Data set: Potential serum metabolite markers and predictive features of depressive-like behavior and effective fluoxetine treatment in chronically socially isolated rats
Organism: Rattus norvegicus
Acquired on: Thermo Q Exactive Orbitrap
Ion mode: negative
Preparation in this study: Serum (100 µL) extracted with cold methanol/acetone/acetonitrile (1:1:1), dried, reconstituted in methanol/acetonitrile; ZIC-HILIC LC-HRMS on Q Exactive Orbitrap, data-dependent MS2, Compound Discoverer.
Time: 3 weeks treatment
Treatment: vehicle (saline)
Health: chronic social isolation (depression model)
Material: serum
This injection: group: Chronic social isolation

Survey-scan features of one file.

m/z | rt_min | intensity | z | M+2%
135.031 | 0.31 | 1.2e4 | - | -
90.028 | 0.37 | 1.5e5 | - | -
137.026 | 0.37 | 1.1e4 | - | -
121.945 | 0.49 | 8.3e4 | - | -
94.926 | 0.49 | 7.3e4 | - | -
89.028 | 0.55 | 3.9e4 | - | -
124.985 | 0.55 | 3.7e4 | - | -
61.990 | 0.55 | 1.3e4 | - | -
138.032 | 0.61 | 3.5e4 | - | -
89.028 | 0.73 | 2.9e4 | - | -
281.140 | 0.84 | 2.5e5 | - | -
96.959 | 0.84 | 7.5e4 | - | -
233.155 | 0.96 | 3.7e5 | - | -
162.983 | 0.96 | 2.8e5 | - | -
283.155 | 0.96 | 2.8e5 | - | -
110.977 | 0.96 | 2.6e5 | - | -
475.307 | 0.96 | 1.9e5 | - | -
211.135 | 0.96 | 1.2e5 | - | -
121.031 | 1.01 | 4.2e5 | - | -
158.083 | 1.01 | 3.3e5 | - | -
132.869 | 1.01 | 3.3e5 | - | -
187.135 | 1.01 | 2.8e5 | - | -
201.057 | 1.01 | 2.8e5 | - | -
255.160 | 1.01 | 2.7e5 | - | -
231.932 | 1.01 | 2.5e5 | - | -
109.067 | 1.01 | 2.0e5 | - | -
169.088 | 1.01 | 1.9e5 | - | -
183.103 | 1.01 | 1.6e5 | - | -
167.072 | 1.01 | 1.6e5 | - | -
376.221 | 1.01 | 1.4e5 | - | -
83.026 | 1.01 | 1.2e5 | - | -
152.036 | 1.01 | 1.2e5 | - | -
477.323 | 1.01 | 1.1e5 | - | -
187.041 | 1.01 | 1.1e5 | - | -
141.093 | 1.01 | 1.1e5 | - | -
155.072 | 1.01 | 1.0e5 | - | -
193.087 | 1.01 | 8.7e4 | - | -
269.176 | 1.01 | 7.1e4 | - | -
214.028 | 1.01 | 5.0e4 | - | -
160.843 | 1.07 | 5.3e5 | - | -
162.840 | 1.07 | 5.1e5 | - | -
126.937 | 1.07 | 4.7e5 | - | -
87.009 | 1.07 | 4.3e5 | - | -
116.909 | 1.07 | 4.0e5 | - | -
66.010 | 1.07 | 4.0e5 | - | -
118.905 | 1.07 | 3.6e5 | - | -
92.035 | 1.07 | 3.5e5 | - | -
291.066 | 1.07 | 3.2e5 | - | -
116.930 | 1.07 | 3.1e5 | - | -
128.934 | 1.07 | 3.1e5 | - | -
885.549 | 1.07 | 2.9e5 | - | -
90.028 | 1.07 | 2.8e5 | - | -
96.010 | 1.07 | 2.6e5 | - | -
135.972 | 1.07 | 1.6e5 | - | -
75.009 | 1.07 | 1.5e5 | - | -
120.903 | 1.07 | 1.2e5 | - | -
170.834 | 1.07 | 5.3e4 | - | -
183.005 | 1.13 | 9.9e4 | - | -
204.125 | 1.13 | 5.4e4 | - | -
240.101 | 1.13 | 3.8e4 | - | -
161.915 | 1.13 | 1.5e4 | - | -
141.130 | 1.18 | 5.1e5 | - | -
311.223 | 1.18 | 4.9e5 | - | -
218.104 | 1.18 | 3.5e5 | 1 | -
146.967 | 1.18 | 1.5e5 | - | -
281.099 | 1.18 | 8.1e4 | - | -
138.032 | 1.18 | 4.6e4 | - | -
254.080 | 1.18 | 4.5e4 | - | -
430.127 | 1.18 | 2.1e4 | - | -
140.011 | 1.18 | 9.1e3 | - | -
157.088 | 1.24 | 5.5e5 | - | -
187.135 | 1.24 | 3.8e5 | - | -
398.218 | 1.24 | 3.5e5 | - | -
371.199 | 1.24 | 3.3e5 | 1 | -
185.083 | 1.24 | 1.9e5 | - | -
113.099 | 1.24 | 8.6e4 | - | -
281.012 | 1.24 | 6.2e4 | - | -
221.013 | 1.24 | 3.8e4 | - | -
118.017 | 1.24 | 2.0e4 | - | -
299.259 | 1.30 | 4.3e5 | - | -
159.104 | 1.30 | 2.7e5 | - | -
171.067 | 1.30 | 2.5e5 | - | -
215.130 | 1.30 | 2.0e5 | - | -
195.031 | 1.30 | 1.9e5 | - | -
125.930 | 1.30 | 1.6e5 | - | -
227.129 | 1.30 | 1.3e5 | - | -
269.212 | 1.30 | 1.1e5 | - | -
237.114 | 1.30 | 7.0e4 | - | -
253.145 | 1.30 | 4.1e4 | - | -
235.029 | 1.30 | 4.0e4 | - | -
126.906 | 1.30 | 2.4e4 | - | -
82.030 | 1.30 | 1.9e4 | - | -
109.042 | 1.30 | 1.3e4 | - | -
351.218 | 1.36 | 5.2e5 | 1 | -
143.073 | 1.36 | 4.4e5 | - | -
145.088 | 1.36 | 3.4e5 | - | -
161.025 | 1.36 | 3.2e5 | - | -
199.098 | 1.36 | 2.9e5 | - | -
414.213 | 1.36 | 2.8e5 | - | -
375.218 | 1.36 | 2.8e5 | - | -
225.114 | 1.36 | 2.3e5 | - | -
387.194 | 1.36 | 1.6e5 | - | -
430.208 | 1.36 | 1.6e5 | - | -
369.228 | 1.36 | 1.5e5 | - | -
243.124 | 1.36 | 1.1e5 | - | -
61.986 | 1.36 | 9.8e4 | - | -
349.202 | 1.36 | 8.7e4 | - | -
269.139 | 1.36 | 7.9e4 | - | -
353.234 | 1.36 | 7.8e4 | - | -
391.213 | 1.36 | 7.7e4 | - | -
403.189 | 1.36 | 7.2e4 | - | -
193.088 | 1.36 | 6.9e4 | - | -
213.114 | 1.36 | 6.7e4 | - | -
194.083 | 1.36 | 6.1e4 | - | -
204.031 | 1.36 | 5.9e4 | - | -
241.145 | 1.36 | 4.9e4 | - | -
393.228 | 1.36 | 4.8e4 | - | -
122.026 | 1.36 | 4.8e4 | - | -
169.088 | 1.36 | 4.8e4 | - | -
297.171 | 1.36 | 4.0e4 | - | -
383.208 | 1.36 | 3.9e4 | - | -
267.125 | 1.36 | 3.6e4 | - | -
287.150 | 1.36 | 2.9e4 | - | -
191.011 | 1.36 | 1.5e4 | - | -
172.099 | 1.42 | 4.3e5 | - | -
127.041 | 1.42 | 2.3e5 | - | -
83.025 | 1.42 | 1.8e5 | - | -
197.083 | 1.42 | 9.4e4 | - | -
130.089 | 1.42 | 8.0e4 | - | -
101.025 | 1.42 | 4.2e4 | - | -
255.124 | 1.42 | 4.0e4 | - | -
257.140 | 1.42 | 3.3e4 | - | -
134.896 | 1.47 | 2.9e5 | - | -
134.866 | 1.47 | 2.1e5 | - | -
121.031 | 1.53 | 5.5e5 | - | -
161.083 | 1.53 | 3.1e5 | - | -
79.956 | 1.53 | 2.1e5 | - | -
217.072 | 1.58 | 4.7e5 | - | -
135.031 | 1.58 | 4.6e5 | - | -
162.895 | 1.58 | 2.9e5 | - | -
143.036 | 1.58 | 2.4e5 | - | -
160.898 | 1.58 | 2.2e5 | - | -
157.052 | 1.58 | 2.0e5 | - | -
197.809 | 1.58 | 2.0e5 | - | -
163.041 | 1.58 | 1.9e5 | - | -
84.991 | 1.58 | 1.6e5 | - | -
241.108 | 1.58 | 1.4e5 | - | -
217.109 | 1.58 | 1.3e5 | - | -
215.093 | 1.58 | 1.1e5 | - | -
126.937 | 1.63 | 4.7e5 | - | -
188.950 | 1.63 | 2.4e5 | - | -
113.026 | 1.63 | 1.3e5 | - | -
195.812 | 1.63 | 1.1e5 | - | -
230.103 | 1.69 | 3.9e5 | - | -
203.093 | 1.69 | 1.2e5 | - | -
245.049 | 1.74 | 3.7e5 | - | -
147.013 | 1.74 | 2.8e5 | - | -
142.052 | 1.74 | 2.0e5 | - | -
324.000 | 1.74 | 1.2e5 | - | -
201.039 | 1.74 | 6.0e4 | - | -
265.075 | 1.80 | 5.5e5 | - | -
337.039 | 1.80 | 3.4e5 | - | -
221.086 | 1.80 | 2.6e5 | - | -
221.013 | 1.80 | 2.3e5 | - | -
100.935 | 1.80 | 2.1e5 | - | -
85.030 | 1.80 | 1.4e5 | - | -
101.026 | 1.80 | 1.1e5 | - | -
276.018 | 1.80 | 4.8e4 | - | -
333.007 | 1.85 | 4.9e5 | - | -
89.047 | 1.85 | 4.1e5 | - | -
247.028 | 1.85 | 2.6e5 | - | -
216.088 | 1.85 | 2.0e5 | - | -
174.078 | 1.85 | 1.3e5 | - | -
161.047 | 1.91 | 4.6e5 | - | -
230.013 | 1.91 | 3.2e5 | - | -
99.927 | 1.91 | 3.2e4 | - | -
231.033 | 1.96 | 5.2e5 | 1 | -
160.041 | 1.96 | 4.1e5 | - | -
273.044 | 1.96 | 2.4e5 | - | -
207.013 | 1.96 | 2.0e5 | - | -
258.044 | 1.96 | 1.9e5 | - | -
279.000 | 1.96 | 1.7e5 | - | -
289.038 | 1.96 | 1.1e5 | - | -
293.016 | 1.96 | 1.0e5 | - | -
259.119 | 1.96 | 8.5e4 | - | -
353.033 | 1.96 | 7.2e4 | - | -
89.038 | 1.96 | 5.4e4 | - | -
99.010 | 2.02 | 3.8e5 | - | -
152.987 | 2.02 | 3.2e5 | - | -
216.945 | 2.02 | 2.5e5 | - | -
177.023 | 2.02 | 2.4e5 | - | -
243.033 | 2.02 | 1.9e5 | - | -
80.966 | 2.02 | 1.5e5 | - | -
191.998 | 2.02 | 1.3e5 | - | -
274.039 | 2.02 | 1.1e5 | - | -
173.083 | 2.02 | 7.3e4 | - | -
257.028 | 2.07 | 2.8e5 | - | -
117.024 | 2.07 | 2.4e5 | - | -
117.016 | 2.07 | 1.5e5 | - | -
201.998 | 2.07 | 9.0e4 | - | -
116.987 | 2.07 | 7.6e4 | - | -
172.955 | 2.07 | 7.0e4 | - | -
261.088 | 2.07 | 7.0e4 | - | -
139.998 | 2.07 | 3.5e4 | - | -
222.078 | 2.12 | 3.1e5 | - | -
89.047 | 2.12 | 2.6e5 | - | -
885.550 | 2.12 | 6.3e4 | - | -
158.083 | 2.12 | 3.4e4 | - | -
857.519 | 2.12 | 2.7e4 | - | -
250.072 | 2.18 | 3.4e5 | 1 | -
180.880 | 2.18 | 2.9e5 | - | -
173.027 | 2.18 | 1.5e5 | - | -
231.088 | 2.18 | 1.0e5 | - | -
204.088 | 2.18 | 1.0e5 | - | -
320.117 | 2.18 | 9.4e4 | - | -
151.041 | 2.18 | 7.3e4 | - | -
146.967 | 2.18 | 6.1e4 | - | -
280.920 | 2.18 | 5.3e4 | - | -
187.062 | 2.18 | 4.7e4 | - | -
197.985 | 2.18 | 3.5e4 | - | -
74.025 | 2.23 | 2.5e5 | - | -
216.982 | 2.23 | 1.7e5 | - | -
158.902 | 2.23 | 8.1e4 | - | -
190.036 | 2.23 | 7.5e4 | - | -
341.033 | 2.23 | 4.9e4 | - | -
162.024 | 2.23 | 4.0e4 | - | -
182.875 | 2.23 | 2.8e4 | - | -
96.961 | 2.29 | 2.0e5 | - | -
279.072 | 2.29 | 1.2e5 | - | -
144.031 | 2.29 | 9.9e4 | - | -
248.060 | 2.29 | 6.5e4 | - | -
423.039 | 2.29 | 5.9e4 | - | -
333.155 | 2.29 | 3.6e4 | - | -
155.908 | 2.29 | 3.0e4 | - | -
225.062 | 2.29 | 2.1e4 | - | -
171.013 | 2.34 | 2.7e5 | - | -
162.050 | 2.34 | 2.5e5 | - | -
89.049 | 2.34 | 1.2e5 | - | -
99.046 | 2.34 | 8.9e4 | - | -
206.997 | 2.34 | 5.4e4 | - | -
248.024 | 2.34 | 5.4e4 | - | -
114.938 | 2.34 | 2.5e4 | - | -
135.046 | 2.40 | 5.0e5 | - | -
163.041 | 2.40 | 1.3e5 | - | -
101.025 | 2.40 | 9.1e4 | - | -
199.806 | 2.40 | 5.8e4 | - | -
216.088 | 2.40 | 5.7e4 | - | -
190.052 | 2.40 | 4.6e4 | - | -
114.021 | 2.40 | 3.0e4 | - | -
251.060 | 2.45 | 3.9e5 | - | -
134.896 | 2.45 | 3.7e5 | - | -
215.104 | 2.45 | 3.4e5 | - | -
238.969 | 2.45 | 2.7e5 | - | -
311.023 | 2.45 | 1.8e5 | - | -
119.051 | 2.45 | 1.7e5 | - | -
259.130 | 2.45 | 1.5e5 | - | -
89.035 | 2.45 | 1.5e5 | - | -
188.950 | 2.45 | 1.2e5 | - | -
209.067 | 2.45 | 7.7e4 | - | -
239.060 | 2.45 | 6.5e4 | - | -
491.228 | 2.45 | 5.3e4 | - | -
115.022 | 2.45 | 3.7e4 | - | -
157.013 | 2.45 | 2.8e4 | - | -
134.001 | 2.45 | 2.8e4 | - | -
181.018 | 2.45 | 2.5e4 | - | -
141.021 | 2.45 | 2.5e4 | - | -
144.961 | 2.45 | 1.9e4 | - | -
202.073 | 2.51 | 2.0e5 | - | -
363.076 | 2.51 | 1.9e5 | - | -
108.047 | 2.51 | 1.8e5 | - | -
116.052 | 2.51 | 1.7e5 | - | -
258.008 | 2.51 | 1.3e5 | - | -
136.893 | 2.51 | 1.0e5 | - | -
247.028 | 2.51 | 9.0e4 | - | -
275.023 | 2.51 | 5.0e4 | - | -
249.007 | 2.51 | 4.1e4 | - | -
79.957 | 2.51 | 3.9e4 | - | -
135.896 | 2.51 | 3.9e4 | - | -
698.449 | 2.51 | 3.4e4 | - | -
144.068 | 2.51 | 2.7e4 | - | -
179.039 | 2.51 | 2.6e4 | - | -
217.072 | 2.51 | 2.1e4 | - | -
301.111 | 2.51 | 2.0e4 | - | -
198.024 | 2.51 | 1.8e4 | - | -
635.453 | 2.56 | 3.6e5 | 1 | -
102.021 | 2.56 | 2.1e5 | - | -
195.811 | 2.56 | 9.7e4 | - | -
633.437 | 2.56 | 7.8e4 | - | -
98.026 | 2.56 | 6.9e4 | - | -
140.997 | 2.56 | 3.8e4 | - | -
262.986 | 2.56 | 3.5e4 | - | -
232.993 | 2.56 | 3.1e4 | - | -
188.046 | 2.56 | 2.7e4 | - | -
172.041 | 2.56 | 2.2e4 | - | -
199.023 | 2.56 | 1.9e4 | - | -
210.024 | 2.62 | 4.4e5 | - | -
229.018 | 2.62 | 2.1e5 | - | -
670.417 | 2.62 | 1.6e5 | 1 | -
218.013 | 2.62 | 9.9e4 | - | -
111.021 | 2.62 | 9.0e4 | - | -
138.032 | 2.62 | 5.3e4 | - | -
395.008 | 2.62 | 4.2e4 | - | -
645.396 | 2.62 | 4.0e4 | 1 | -
140.036 | 2.62 | 3.3e4 | - | -
148.992 | 2.62 | 3.1e4 | - | -
153.057 | 2.62 | 2.9e4 | - | -
154.997 | 2.62 | 1.9e4 | - | -
227.068 | 2.68 | 5.3e5 | - | -
142.052 | 2.68 | 4.4e5 | - | -
290.063 | 2.68 | 3.2e5 | - | -
265.041 | 2.68 | 2.7e5 | - | -
315.083 | 2.68 | 2.1e5 | - | -
605.406 | 2.68 | 1.6e5 | 1 | -
179.003 | 2.68 | 1.1e5 | - | -
204.088 | 2.68 | 9.9e4 | - | -
64.379 | 2.68 | 8.4e4 | - | -
345.101 | 2.68 | 2.6e4 | - | -
117.930 | 2.68 | 1.7e4 | - | -
642.386 | 2.73 | 2.9e5 | 1 | 17
102.057 | 2.73 | 1.1e5 | - | -
203.998 | 2.73 | 9.1e4 | - | -
446.122 | 2.73 | 8.4e4 | - | -
205.036 | 2.73 | 8.1e4 | - | -
256.065 | 2.73 | 4.2e4 | - | -
309.101 | 2.73 | 4.0e4 | - | -
160.008 | 2.73 | 3.4e4 | - | -
290.034 | 2.73 | 2.1e4 | - | -
252.088 | 2.78 | 5.4e5 | 1 | -
615.367 | 2.78 | 5.1e5 | 1 | 31
165.024 | 2.78 | 4.8e5 | 1 | -
189.058 | 2.78 | 4.4e5 | - | -
137.037 | 2.78 | 4.3e5 | - | -
242.013 | 2.78 | 3.5e5 | 1 | -
577.374 | 2.78 | 3.4e5 | 1 | -
177.041 | 2.78 | 2.1e5 | - | -
133.015 | 2.78 | 1.7e5 | - | -
105.021 | 2.78 | 1.6e5 | - | -
145.052 | 2.78 | 1.5e5 | - | -
72.993 | 2.78 | 1.2e5 | - | -
168.068 | 2.78 | 1.1e5 | - | -
271.130 | 2.78 | 1.0e5 | - | -
134.055 | 2.78 | 9.7e4 | - | -
436.093 | 2.78 | 9.5e4 | - | -
188.062 | 2.78 | 9.3e4 | - | -
203.057 | 2.78 | 8.8e4 | - | -
262.002 | 2.78 | 8.8e4 | - | -
260.023 | 2.78 | 7.9e4 | - | -
159.031 | 2.78 | 4.9e4 | - | -
490.148 | 2.78 | 4.6e4 | - | -
173.046 | 2.78 | 4.3e4 | - | -
288.000 | 2.78 | 3.0e4 | - | -
173.083 | 2.78 | 1.3e4 | - | -
243.064 | 2.84 | 4.1e5 | - | -
202.073 | 2.84 | 2.3e5 | - | -
234.062 | 2.84 | 1.1e5 | - | -
174.078 | 2.84 | 8.2e4 | - | -
392.048 | 2.84 | 7.9e4 | - | -
806.417 | 2.84 | 7.4e4 | - | -
124.078 | 2.84 | 6.9e4 | - | -
147.031 | 2.84 | 5.1e4 | - | -
398.101 | 2.84 | 4.4e4 | - | -
244.046 | 2.84 | 4.3e4 | - | -
191.093 | 2.84 | 3.9e4 | - | -
275.114 | 2.84 | 2.0e4 | - | -
191.057 | 2.84 | 1.5e4 | - | -
680.402 | 2.89 | 2.7e5 | 1 | -
708.433 | 2.89 | 2.4e5 | 1 | -
247.028 | 2.89 | 2.3e5 | - | -
128.031 | 2.89 | 2.1e5 | - | -
347.117 | 2.89 | 2.1e5 | 1 | -
178.028 | 2.89 | 1.6e5 | - | -
200.021 | 2.89 | 1.4e5 | - | -
184.062 | 2.89 | 8.8e4 | - | -
494.258 | 2.89 | 8.3e4 | 1 | -
169.018 | 2.89 | 8.0e4 | - | -
246.992 | 2.89 | 7.7e4 | - | -
273.020 | 2.89 | 7.1e4 | - | -
352.122 | 2.89 | 6.1e4 | - | -
255.992 | 2.89 | 6.1e4 | - | -
265.148 | 2.89 | 5.9e4 | - | -
136.864 | 2.89 | 4.3e4 | - | -
156.031 | 2.89 | 4.1e4 | - | -
63.993 | 2.89 | 2.4e4 | - | -
122.026 | 2.89 | 2.3e4 | - | -
80.966 | 2.89 | 2.2e4 | - | -
401.182 | 2.89 | 2.1e4 | - | -
464.301 | 2.95 | 5.2e5 | 1 | -
134.039 | 2.95 | 4.2e5 | - | -
484.001 | 2.95 | 3.8e5 | - | -
467.022 | 2.95 | 3.2e5 | - | -
133.031 | 2.95 | 2.9e5 | - | -
164.013 | 2.95 | 2.7e5 | - | -
456.061 | 2.95 | 2.3e5 | - | -
227.961 | 2.95 | 2.0e5 | - | -
426.050 | 2.95 | 9.3e4 | - | -
166.010 | 2.95 | 8.4e4 | - | -
153.020 | 2.95 | 7.5e4 | - | -
263.091 | 2.95 | 6.9e4 | - | -
108.047 | 2.95 | 6.7e4 | - | -
523.328 | 2.95 | 6.5e4 | - | -
